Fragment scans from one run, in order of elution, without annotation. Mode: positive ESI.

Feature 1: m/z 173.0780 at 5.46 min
peakList <- data.frame(Mz = c(150.0156, 173.0791, 131.9257, 163.9637, 102.0925, 119.0834, 122.0204, 149.0435, 132.0055, 148.9814, 148.0459, 149.9930, 170.0217, 88.9489, 149.0208, 167.9766, 131.9864),
  intensity = c(999, 829, 137, 120, 113, 100, 100, 100, 90, 90, 83, 83, 80, 77, 67, 60, 43))

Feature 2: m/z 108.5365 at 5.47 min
peakList <- data.frame(Mz = c(98.5128, 87.0037, 86.5076, 88.1958),
  intensity = c(999, 203, 103, 48))

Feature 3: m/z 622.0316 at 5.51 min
peakList <- data.frame(Mz = c(477.9964, 287.9472, 393.9740, 125.0991, 261.9946, 188.0214, 456.9024, 559.1650, 249.8983, 442.8406, 602.9689, 269.9332, 520.0068, 535.5038, 598.2451, 312.7945, 485.0910, 234.9105, 379.0107, 505.1531, 236.0125, 350.9370, 589.1235, 110.9746, 332.0328, 337.2148, 504.8912, 290.9423, 413.9877, 420.9802, 529.2422, 579.2056, 135.0051, 245.1016, 471.9173, 559.0320),
  intensity = c(999, 850, 635, 500, 459, 405, 392, 392, 378, 378, 364, 351, 351, 351, 351, 337, 337, 324, 324, 324, 310, 310, 310, 297, 297, 297, 297, 283, 283, 283, 283, 283, 270, 270, 270, 270))

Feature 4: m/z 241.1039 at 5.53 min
peakList <- data.frame(Mz = c(241.1062, 93.0706, 232.0184, 175.0138, 218.7781, 145.0132, 84.9623, 150.9787, 223.1706, 180.0970, 156.9950, 137.0877),
  intensity = c(999, 101, 101, 98, 98, 94, 87, 81, 74, 71, 67, 47))

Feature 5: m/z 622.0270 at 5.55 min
peakList <- data.frame(Mz = c(622.0271, 540.0094, 247.9321, 210.9844, 374.9798, 359.8052, 222.9359, 342.9334, 391.1781, 615.0370, 565.8447, 620.2509, 329.9522, 199.7910, 241.9437, 332.9340, 403.1716, 484.9970, 489.1217, 534.6713, 169.0242, 456.1011, 584.9378, 134.0406, 246.9324, 248.9782, 335.0411, 351.9561, 524.8588, 558.0071, 204.0924, 336.9485, 422.8525, 431.3196, 579.4664, 155.0693),
  intensity = c(999, 128, 110, 107, 82, 79, 77, 75, 70, 70, 68, 65, 63, 61, 61, 61, 61, 61, 61, 61, 58, 58, 58, 56, 56, 56, 56, 56, 56, 56, 54, 54, 51, 51, 51, 49))

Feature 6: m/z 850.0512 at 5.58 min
peakList <- data.frame(Mz = c(808.0013, 850.0518, 809.0005, 675.9861, 359.9470, 460.9816, 666.2777, 807.9193, 215.0484, 252.1333, 451.9530, 759.0236, 543.9598, 808.9221, 692.4051, 299.9198, 576.2717, 194.0048, 590.7900, 635.8816, 296.2238, 563.9716, 632.8436, 231.0592, 362.9747, 425.9648, 471.9747, 707.3756, 254.9703, 604.9754, 671.9218, 751.1441, 232.9129, 498.9014, 642.8526, 722.4553),
  intensity = c(999, 330, 249, 136, 69, 63, 58, 54, 48, 48, 48, 47, 44, 43, 42, 40, 40, 39, 39, 39, 38, 38, 38, 36, 35, 35, 34, 34, 32, 32, 32, 32, 31, 31, 31, 31))

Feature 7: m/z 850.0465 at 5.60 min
peakList <- data.frame(Mz = c(808.0004, 850.0441, 809.0011, 675.9808, 807.9229, 245.9357, 543.9610, 807.8549, 810.0048, 299.9561, 319.9483, 593.3318, 715.4788, 800.7836, 523.9371, 289.9819, 725.4617, 590.3448, 811.4974, 300.9029, 143.0526, 153.0051, 244.9306, 406.9589, 566.9589, 814.3198, 204.9751, 563.9734, 693.5922, 346.1170, 371.1654, 807.3109, 334.9232, 848.0889, 127.0518, 521.2607),
  intensity = c(999, 343, 232, 138, 107, 70, 58, 56, 54, 52, 51, 51, 51, 48, 46, 45, 45, 43, 43, 42, 40, 40, 40, 40, 40, 40, 39, 39, 39, 37, 37, 37, 36, 36, 34, 34))

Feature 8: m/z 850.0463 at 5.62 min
peakList <- data.frame(Mz = c(807.9993, 850.0532, 809.0049, 675.9797, 543.9553, 158.9630, 176.1168, 467.9769, 319.9357, 431.9292, 675.9359, 848.2131, 353.1093, 594.6526, 655.9704, 182.9697, 523.9598, 565.3967, 803.8661, 336.8764, 184.9649, 503.0124, 527.1832, 621.0006, 201.9265, 293.2439, 366.0056, 367.2005, 433.9556, 656.9673, 750.0949, 154.0348, 472.9111, 525.9739, 534.8105, 712.6970),
  intensity = c(999, 401, 210, 134, 97, 92, 71, 69, 66, 66, 59, 59, 57, 54, 54, 52, 52, 52, 50, 49, 47, 47, 47, 47, 45, 45, 45, 45, 45, 45, 45, 43, 43, 43, 43, 43))

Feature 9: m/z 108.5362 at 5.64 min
peakList <- data.frame(Mz = c(87.0025, 99.0090, 96.0117, 78.9800, 78.9938),
  intensity = c(999, 439, 401, 271, 196))

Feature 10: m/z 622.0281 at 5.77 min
peakList <- data.frame(Mz = c(622.0236, 540.0236, 393.9683, 233.0061, 343.2372, 390.9420, 544.7205, 519.0100, 427.1738, 337.0965, 292.9732, 465.2425, 158.9617, 353.9106, 457.0523, 478.9602, 246.9173, 331.9549, 424.9932, 321.1835, 566.8355, 191.1404, 352.9049, 259.1678, 353.2807, 438.8644, 619.1067, 171.9438, 245.9235, 201.9503, 298.9557, 343.9729, 416.7706, 429.9000, 476.9789, 582.9791),
  intensity = c(999, 219, 172, 108, 93, 93, 93, 88, 82, 79, 76, 76, 73, 73, 73, 73, 70, 70, 67, 64, 64, 61, 61, 58, 58, 58, 58, 55, 55, 53, 53, 53, 53, 53, 53, 53))

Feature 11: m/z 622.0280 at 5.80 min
peakList <- data.frame(Mz = c(622.0302, 245.9315, 247.9510, 227.9574, 554.0159, 285.9590, 297.2426, 558.0151, 286.0337, 355.1460, 175.0348, 353.9624, 475.9955, 561.1797, 455.9841, 522.9030, 269.9348, 295.1615, 359.0411, 450.8194, 413.9752, 430.0576, 158.9666, 233.0059, 509.0902, 540.0070, 247.9955, 259.1146, 333.9488, 393.9677, 125.9350, 293.1369, 519.1208, 241.9398, 305.0902, 310.1677),
  intensity = c(999, 118, 72, 70, 70, 65, 65, 63, 61, 61, 59, 59, 59, 59, 57, 57, 55, 55, 53, 53, 51, 51, 49, 49, 46, 46, 44, 44, 44, 44, 42, 42, 42, 40, 40, 40))

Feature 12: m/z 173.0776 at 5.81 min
peakList <- data.frame(Mz = c(173.0760, 150.0153, 132.0042, 104.0071, 155.9684, 126.9770, 83.0253, 122.0195, 149.0205, 168.0268, 157.0423, 84.9579, 112.0373),
  intensity = c(999, 450, 104, 84, 82, 71, 60, 55, 55, 53, 51, 47, 47))

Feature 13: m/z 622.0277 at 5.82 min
peakList <- data.frame(Mz = c(622.0291, 540.0118, 358.9711, 393.9623, 274.8121, 175.0341, 413.9935, 416.0797, 393.9930, 558.0085, 112.0114, 137.0014, 392.9575, 573.2648, 395.9609, 450.2072, 546.4785, 562.9462, 80.9493, 84.0786, 369.9287, 457.9727, 526.0959, 148.9763, 226.9616, 338.8551, 351.0331, 516.0247, 241.9443, 413.7675, 227.9625, 247.9305, 307.1155, 352.1659, 404.9980, 598.4446),
  intensity = c(999, 112, 55, 47, 41, 40, 40, 40, 38, 38, 37, 37, 37, 37, 36, 36, 36, 36, 34, 34, 34, 33, 33, 31, 31, 31, 31, 31, 30, 30, 28, 28, 28, 28, 28, 28))

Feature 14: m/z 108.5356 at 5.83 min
peakList <- data.frame(Mz = c(86.0085, 95.0122, 96.0110, 105.0063),
  intensity = c(999, 971, 860, 833))

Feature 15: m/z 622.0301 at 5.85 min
peakList <- data.frame(Mz = c(622.0302, 393.9685, 329.9596, 203.9725, 539.9997, 558.0242, 287.9542, 431.2995, 615.8016, 259.1631, 161.0201, 448.9883, 218.8977, 306.9432, 373.2643, 196.9750, 485.9498, 488.2450, 373.9576, 407.9394, 423.0390, 245.9418, 556.9277, 337.1169, 411.6798, 432.9636, 434.8868, 525.7609, 540.9966, 253.1125, 357.2625, 392.0318, 458.8768, 571.0552, 619.3726, 265.0462),
  intensity = c(999, 110, 81, 72, 72, 72, 70, 61, 61, 60, 58, 56, 54, 52, 52, 49, 49, 49, 47, 47, 47, 43, 43, 42, 42, 42, 42, 42, 42, 40, 40, 40, 40, 40, 40, 38))

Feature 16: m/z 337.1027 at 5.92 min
peakList <- data.frame(Mz = c(337.1032, 335.2197, 84.0444, 228.1109, 324.9571, 138.9699, 241.0921, 333.2040, 273.0113, 291.2379, 319.2837, 289.9542, 82.9457, 216.0909, 270.9434, 121.0641, 214.0669, 289.1212, 267.0547, 269.1027, 274.8732, 312.9326, 225.1590, 277.1791, 327.9163, 236.9555, 317.1059, 158.9841, 188.1267, 217.0740, 275.2274),
  intensity = c(999, 536, 138, 126, 126, 119, 111, 103, 100, 100, 100, 96, 88, 88, 88, 84, 84, 84, 80, 80, 80, 80, 69, 65, 65, 61, 61, 57, 54, 50, 46))

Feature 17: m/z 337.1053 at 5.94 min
peakList <- data.frame(Mz = c(337.1023, 335.2143, 121.0654, 317.2092, 114.0617, 206.9060, 101.9991, 249.1127, 330.9177, 307.0090, 110.0595, 229.1172, 113.0606, 186.9888, 203.0908, 158.9437, 255.0338, 308.1156, 151.0951, 334.9865, 204.0023, 276.9736, 319.2668, 335.1750),
  intensity = c(999, 215, 126, 119, 115, 115, 104, 104, 97, 93, 89, 89, 82, 82, 82, 78, 78, 78, 74, 74, 67, 67, 67, 59))

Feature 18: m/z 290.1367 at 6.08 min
peakList <- data.frame(Mz = c(290.1353, 288.1792, 91.0572, 220.9351, 222.1209, 165.1271, 285.9935, 268.9899, 170.9564, 179.1480, 275.2643, 283.7418, 151.1132),
  intensity = c(999, 108, 94, 77, 69, 63, 63, 55, 47, 44, 36, 36, 30))

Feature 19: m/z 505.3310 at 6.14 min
peakList <- data.frame(Mz = c(505.3342, 426.8063, 141.0199, 352.0657, 170.9095, 240.8895, 350.9811, 411.0536, 404.8693, 442.2122, 367.9516, 414.7616, 179.9618, 217.1190, 250.8107, 400.9168, 502.3483, 132.0023, 254.8239, 329.0463, 444.8557, 175.0770, 213.0675, 293.2304, 364.9562, 466.5095, 253.0690, 325.0446, 480.9456, 277.0441, 369.2948, 80.9485, 159.0273, 271.0465, 362.9576, 374.9453),
  intensity = c(999, 92, 77, 70, 65, 63, 63, 63, 59, 56, 54, 52, 50, 50, 50, 50, 50, 45, 45, 45, 45, 43, 43, 43, 43, 43, 41, 41, 41, 38, 38, 36, 36, 36, 36, 36))

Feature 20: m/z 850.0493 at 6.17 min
peakList <- data.frame(Mz = c(807.9988, 850.0513, 675.9856, 809.0137, 319.9350, 428.2026, 716.6400, 245.9329, 656.0197, 809.9960, 543.9500, 730.8503, 807.8568, 675.7582, 807.9040, 821.9257, 374.1610, 729.7061, 121.0874, 335.9535, 402.9034, 563.9711, 86.0957, 389.9557, 134.9253, 474.2027, 328.9612, 498.7734, 518.2158, 678.6953, 808.0723, 349.9725, 480.0196, 597.9383, 677.0400, 750.9938),
  intensity = c(999, 300, 111, 80, 65, 61, 54, 50, 47, 46, 44, 42, 41, 40, 40, 38, 37, 37, 36, 36, 36, 36, 34, 34, 33, 33, 32, 32, 32, 32, 32, 30, 30, 30, 30, 30))

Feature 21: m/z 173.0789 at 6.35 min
peakList <- data.frame(Mz = c(173.0782, 150.0138, 132.0094, 151.0723, 125.9853, 148.0203, 161.0115, 168.0218),
  intensity = c(999, 633, 154, 128, 84, 80, 80, 48))

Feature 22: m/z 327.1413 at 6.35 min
peakList <- data.frame(Mz = c(327.1442, 282.0723, 325.2752, 281.1334, 282.8871, 313.9241, 279.0851, 325.1025, 264.1285, 269.0367, 201.0923, 291.9710, 109.1027, 131.0518, 212.0069, 113.0580, 206.8153, 207.0659, 253.0589, 286.9659, 298.1375, 239.9402, 265.2141, 282.1375, 225.0592, 290.1853, 146.9963, 282.9289, 117.9637, 212.1302, 263.7330, 248.9162),
  intensity = c(999, 90, 88, 85, 83, 75, 68, 68, 65, 65, 60, 60, 58, 58, 58, 55, 50, 50, 50, 48, 48, 45, 45, 45, 43, 43, 40, 40, 35, 35, 35, 28))

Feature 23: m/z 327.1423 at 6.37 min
peakList <- data.frame(Mz = c(327.1396, 298.1301, 268.2711, 83.0229, 127.9771, 259.1747, 238.1104, 144.1465, 287.3179, 247.9906, 299.1376, 183.1003, 281.1080, 211.0634, 260.9238, 282.1320, 309.2750, 254.1043, 325.2647, 268.1080, 221.1066, 323.1304, 325.2232, 282.2841, 321.9343, 212.9763),
  intensity = c(999, 132, 129, 125, 121, 121, 114, 110, 107, 103, 103, 95, 92, 84, 84, 84, 84, 73, 70, 66, 62, 62, 59, 55, 51, 48))

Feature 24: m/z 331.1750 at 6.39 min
peakList <- data.frame(Mz = c(113.0599, 149.0596, 114.0623, 269.1287, 195.0064, 329.1871, 99.0787, 157.0863, 216.9643, 208.9728, 229.0802, 309.9023, 159.0178, 209.1315, 295.2403, 315.3007, 329.2757, 329.1674, 229.1177),
  intensity = c(999, 102, 100, 80, 69, 59, 56, 52, 52, 48, 48, 48, 43, 43, 43, 43, 43, 41, 39))

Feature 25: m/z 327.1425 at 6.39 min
peakList <- data.frame(Mz = c(327.1441, 209.1083, 268.1193, 298.1520, 284.9576, 325.2795, 299.1357, 80.9464, 275.1158, 117.9997, 225.0715, 325.1900, 201.0399, 308.0756, 293.2198, 163.1476, 176.9398, 267.1569, 245.1205, 300.9830, 215.1457, 277.0766, 225.1470, 223.1268, 304.8849, 309.1055),
  intensity = c(999, 348, 273, 267, 254, 254, 217, 186, 186, 174, 174, 174, 161, 149, 143, 136, 136, 130, 118, 118, 112, 112, 87, 81, 74, 74))

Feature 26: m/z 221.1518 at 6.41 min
peakList <- data.frame(Mz = c(221.1524, 177.0510, 200.0057, 90.9722, 211.0754, 198.9494, 121.0325, 87.0419, 179.0215, 207.0575, 174.9821),
  intensity = c(999, 115, 97, 82, 79, 73, 62, 59, 56, 50, 47))

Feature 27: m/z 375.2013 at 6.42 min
peakList <- data.frame(Mz = c(113.0600, 271.1256, 114.0633, 187.0367, 135.0002, 294.1886, 218.9913, 316.2022, 211.1683, 274.9157, 373.2463, 218.9477, 257.9464, 305.9160, 373.2021, 115.0667, 355.1866, 208.0156, 357.2251, 202.9837, 237.1523, 304.8791),
  intensity = c(999, 106, 100, 91, 88, 85, 82, 82, 77, 71, 68, 62, 62, 62, 59, 56, 56, 53, 53, 50, 50, 47))

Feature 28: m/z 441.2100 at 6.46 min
peakList <- data.frame(Mz = c(441.2096, 318.9100, 80.0257, 83.0241, 406.1178, 277.8615, 90.9765, 355.1673, 200.0791, 420.9446, 222.9718, 95.0141, 258.9866, 342.8846, 358.9446, 418.9221, 338.9065, 352.8900, 357.1515, 252.8055, 426.9208, 397.1737, 252.1423, 376.1470),
  intensity = c(999, 41, 39, 37, 34, 32, 29, 27, 26, 26, 25, 24, 24, 23, 22, 21, 19, 19, 19, 18, 18, 17, 16, 16))

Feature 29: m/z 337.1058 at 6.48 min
peakList <- data.frame(Mz = c(337.1053, 335.2178, 107.0701, 83.0214, 165.0867, 233.9207, 143.0813, 219.8734, 237.9545, 278.9719, 137.0055, 233.9689, 161.0509, 176.9376, 292.9655, 319.2511, 131.0515, 279.2380, 197.0491, 295.8844),
  intensity = c(999, 559, 192, 175, 139, 118, 114, 114, 114, 106, 98, 98, 94, 94, 77, 65, 61, 57, 53, 49))

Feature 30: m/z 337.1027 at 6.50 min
peakList <- data.frame(Mz = c(337.1018, 335.2202, 335.1849, 335.0766, 123.1136, 275.1649, 299.2500, 176.9719, 288.9842, 257.8766, 186.9873, 191.1609, 332.2241, 123.0351, 308.7303),
  intensity = c(999, 244, 136, 122, 103, 103, 103, 98, 98, 94, 89, 89, 89, 84, 80))

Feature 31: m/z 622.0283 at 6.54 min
peakList <- data.frame(Mz = c(622.0310, 299.1766, 409.9243, 502.9348, 356.9083, 278.8967, 323.0105, 558.0207, 475.9901, 178.9318, 266.9026, 333.9474, 372.9405, 415.9753, 423.5174, 559.3396, 247.9262, 295.9238, 540.0045, 176.9700, 273.9651, 315.8362, 370.9544, 448.1875, 537.8451, 117.9621, 227.9506, 231.9160, 374.8512, 457.9594, 479.9332, 497.9202, 524.7286, 582.9068, 229.9418, 241.9439),
  intensity = c(999, 100, 77, 75, 68, 65, 65, 63, 61, 58, 58, 58, 58, 58, 58, 58, 56, 56, 56, 54, 54, 54, 54, 54, 54, 51, 51, 51, 51, 51, 51, 51, 51, 51, 49, 49))

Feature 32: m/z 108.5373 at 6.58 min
peakList <- data.frame(Mz = c(98.5131, 97.5142, 77.9998, 98.4926, 87.0029, 89.5061),
  intensity = c(999, 250, 127, 127, 111, 99))

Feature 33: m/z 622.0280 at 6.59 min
peakList <- data.frame(Mz = c(622.0289, 539.9949, 352.9941, 451.1441, 475.7658, 619.6716, 458.9780, 239.9494, 290.9139, 455.9874, 311.9565, 396.1970, 440.8959, 243.9359, 251.1558, 614.9212, 558.0422, 559.0483, 352.9400, 290.0038, 411.3239, 418.8483, 500.8282, 572.7855, 586.3442, 427.1737, 466.8425, 609.0878, 247.9324, 274.9293, 285.9500, 308.6736, 421.9330, 577.1592, 212.9132, 348.9396),
  intensity = c(999, 125, 80, 78, 75, 71, 68, 66, 66, 66, 64, 64, 64, 61, 61, 61, 59, 59, 57, 54, 52, 52, 52, 52, 52, 49, 49, 49, 47, 47, 47, 47, 47, 47, 45, 45))

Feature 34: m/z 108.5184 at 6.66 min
peakList <- data.frame(Mz = c(96.0086, 98.0105, 88.0049),
  intensity = c(999, 596, 508))

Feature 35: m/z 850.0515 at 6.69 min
peakList <- data.frame(Mz = c(808.0034, 850.0494, 809.0001, 675.9738, 563.9705, 809.9879, 359.9514, 695.9939, 793.9253, 164.0751, 706.8774, 424.9761, 266.9253, 341.1526, 737.5383, 185.0585, 246.9183, 157.0923, 181.8076, 676.9883, 809.4301, 332.1642, 381.0661, 384.7997, 579.9932, 665.0222, 673.8411, 697.7764, 296.9773, 307.1726, 486.5207, 802.4384, 807.5995, 238.9838, 411.9541, 476.9277),
  intensity = c(999, 520, 213, 182, 165, 114, 95, 81, 81, 76, 70, 68, 66, 64, 64, 62, 62, 60, 60, 58, 58, 54, 50, 50, 50, 49, 49, 49, 47, 47, 47, 47, 47, 45, 45, 45))

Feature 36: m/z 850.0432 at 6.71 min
peakList <- data.frame(Mz = c(808.0064, 809.0001, 675.9751, 806.4439, 474.8447, 543.9774, 783.1462, 245.9385, 367.9889, 583.9781, 185.1640, 563.9695, 567.8139, 676.9875, 512.8537, 635.9684, 841.4210, 198.9156, 430.0388, 570.8100, 583.0498, 607.9777, 770.3608, 809.9567, 328.9736, 432.9315, 556.0095, 695.9923, 249.8985, 320.9186, 476.8954, 600.7999, 657.9680, 676.9255, 727.3262, 820.4656),
  intensity = c(999, 186, 110, 65, 57, 56, 56, 54, 51, 47, 45, 44, 44, 44, 42, 42, 42, 40, 40, 40, 39, 39, 39, 37, 36, 36, 36, 36, 34, 34, 34, 34, 34, 34, 34, 34))

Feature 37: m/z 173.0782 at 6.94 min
peakList <- data.frame(Mz = c(173.0785, 150.0138, 84.9580, 126.9619, 130.9657),
  intensity = c(999, 474, 81, 70, 51))

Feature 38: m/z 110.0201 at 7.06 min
peakList <- data.frame(Mz = c(87.0043, 96.0083, 98.0152, 107.0171, 99.9506, 105.0023, 99.0139, 95.0120),
  intensity = c(999, 923, 643, 313, 288, 237, 212, 186))

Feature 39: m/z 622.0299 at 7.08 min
peakList <- data.frame(Mz = c(622.0281, 289.9269, 351.9555, 203.9945, 331.9468, 540.8127, 274.9381, 394.9653, 373.9507, 269.9323, 388.8544, 494.7360, 574.0416, 577.9500, 237.9479, 450.8961, 220.9411, 303.2581, 446.0290, 529.7800, 158.9665, 253.1586, 287.9519, 318.0253, 413.9610, 190.9783, 329.9521, 592.9137, 604.8359, 607.3397, 333.9372, 366.1647, 375.9123, 426.7668, 440.9299, 442.8417),
  intensity = c(999, 163, 163, 109, 104, 96, 93, 93, 77, 69, 69, 69, 67, 67, 64, 64, 61, 61, 61, 61, 59, 59, 59, 59, 59, 56, 56, 56, 53, 53, 51, 51, 51, 51, 51, 51))

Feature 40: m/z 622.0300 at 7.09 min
peakList <- data.frame(Mz = c(622.0286, 244.9134, 227.9623, 453.1518, 569.8374, 161.9805, 545.2780, 612.9792, 135.0008, 228.0695, 287.9406, 333.0252, 475.9908, 119.0107, 254.9150, 426.8726, 544.8777, 602.9199, 284.9183, 439.8765, 484.9548, 540.0032, 558.9378, 290.8982, 327.9266, 413.9726, 564.9657, 333.1973, 411.9863, 416.9565, 456.0004, 522.8441, 269.8838, 331.0117, 355.0374, 414.8461),
  intensity = c(999, 106, 83, 83, 73, 70, 70, 68, 65, 65, 63, 63, 63, 60, 60, 60, 60, 58, 55, 55, 55, 55, 55, 53, 53, 53, 53, 50, 50, 50, 50, 50, 48, 48, 48, 48))

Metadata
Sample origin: Mus musculus
Instrument: Bruker impact HD (Q-TOF)
Preparation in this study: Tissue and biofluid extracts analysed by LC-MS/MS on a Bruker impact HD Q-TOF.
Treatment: poly(I:C) (maternal immune stimulation)
Material: urine
Time: embryonic day 17.5
Dataset: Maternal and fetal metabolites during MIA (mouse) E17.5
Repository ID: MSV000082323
